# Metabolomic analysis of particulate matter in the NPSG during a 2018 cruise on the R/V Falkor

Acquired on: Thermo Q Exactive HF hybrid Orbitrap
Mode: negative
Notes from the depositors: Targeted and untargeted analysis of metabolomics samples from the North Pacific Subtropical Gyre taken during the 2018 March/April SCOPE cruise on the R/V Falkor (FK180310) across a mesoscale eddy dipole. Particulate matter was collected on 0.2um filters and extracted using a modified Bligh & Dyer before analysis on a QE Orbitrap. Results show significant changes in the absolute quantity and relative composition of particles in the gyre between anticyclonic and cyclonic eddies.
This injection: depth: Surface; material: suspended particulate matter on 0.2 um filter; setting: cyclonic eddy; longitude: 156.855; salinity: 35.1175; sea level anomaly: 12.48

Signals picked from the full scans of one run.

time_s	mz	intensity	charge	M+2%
157	331.140	9.3e4	-	-
158	157.051	5.6e5	-	-
158	92.024	5.5e5	-	-
158	148.051	5.3e5	-	-
158	136.051	5.2e5	-	-
158	65.013	5.2e5	-	-
158	60.967	5.1e5	-	-
158	134.035	5.0e5	-	-
158	133.051	5.0e5	-	-
158	163.062	4.5e5	-	-
158	122.035	4.0e5	-	-
158	186.078	3.9e5	-	-
158	150.066	3.9e5	-	-
158	147.066	3.7e5	-	-
158	107.024	3.0e5	-	-
158	146.071	2.5e5	-	-
158	110.035	2.4e5	-	-
158	95.024	2.3e5	-	-
158	96.056	1.4e5	-	-
158	261.135	1.1e5	-	-
158	128.034	1.1e5	-	-
158	111.044	1.0e5	-	-
158	261.098	8.7e4	-	-
161	149.994	2.5e5	-	-
161	182.012	1.5e5	-	-
162	168.004	2.1e5	-	-
162	367.882	1.4e5	-	-
162	347.886	1.2e5	-	-
163	124.990	5.1e5	-	-
163	111.019	1.2e5	-	-
163	214.153	7.5e4	-	-
164	96.959	2.7e5	-	-
164	311.169	9.4e4	-	-
164	125.035	2.3e5	-	-
164	146.024	1.0e5	-	-
164	215.165	8.9e4	-	-
165	114.935	5.7e5	-	-
165	405.213	1.3e5	-	-
165	225.113	1.1e5	-	-
165	349.187	7.4e4	-	-
167	61.027	2.2e5	-	-
167	227.336	2.0e5	-	-
167	124.998	1.3e5	-	-
168	120.056	5.2e5	-	-
168	105.045	5.2e5	-	-
168	130.040	4.6e5	-	-
168	171.067	3.6e5	-	-
168	157.051	3.4e5	-	-
168	200.173	1.3e5	-	-
169	60.967	2.8e5	-	-
169	60.974	1.7e5	-	-
170	61.027	2.4e5	-	-
170	393.214	8.7e4	-	-
171	268.925	1.7e5	-	-
171	157.086	1.4e5	-	-
171	199.133	9.0e4	-	-
172	61.010	1.4e5	-	-
172	119.034	1.3e5	-	-
172	206.949	7.7e4	-	-
173	60.870	4.8e5	-	-
173	101.034	1.3e5	-	-
173	260.122	1.1e5	-	-
174	278.133	1.6e5	-	-
174	99.019	1.5e5	-	-
174	418.866	1.3e5	-	-
174	83.049	1.2e5	-	-
174	60.016	1.2e5	-	-
174	93.008	1.1e5	-	-
175	336.328	1.5e5	-	-
175	111.044	9.9e4	-	-
176	162.066	1.6e5	-	-
176	199.097	1.3e5	-	-
176	339.904	5.5e5	-	-
177	312.902	1.5e5	-	-
177	235.082	1.4e5	-	-
177	299.114	1.0e5	-	-
177	562.874	1.0e5	-	-
178	146.071	1.5e5	-	-
178	150.055	8.7e4	-	-
179	116.933	4.1e5	-	-
179	118.040	3.9e5	-	-
179	389.182	1.1e5	-	-
179	117.091	1.0e5	-	-
180	191.092	1.1e5	-	-
180	243.087	1.0e5	-	-
181	60.869	5.5e5	-	-
181	82.040	4.6e5	-	-
181	60.979	1.6e5	-	-
181	121.040	9.6e4	-	-
181	157.015	7.9e4	-	-
182	257.140	1.8e5	-	-
182	216.089	1.4e5	-	-
182	76.990	1.3e5	-	-
183	123.901	2.4e5	-	-
183	331.140	1.3e5	-	-
183	108.056	7.9e4	-	-
184	129.055	3.0e5	-	-
184	329.161	9.2e4	-	-
185	61.027	2.5e5	-	-
185	283.119	1.3e5	-	-
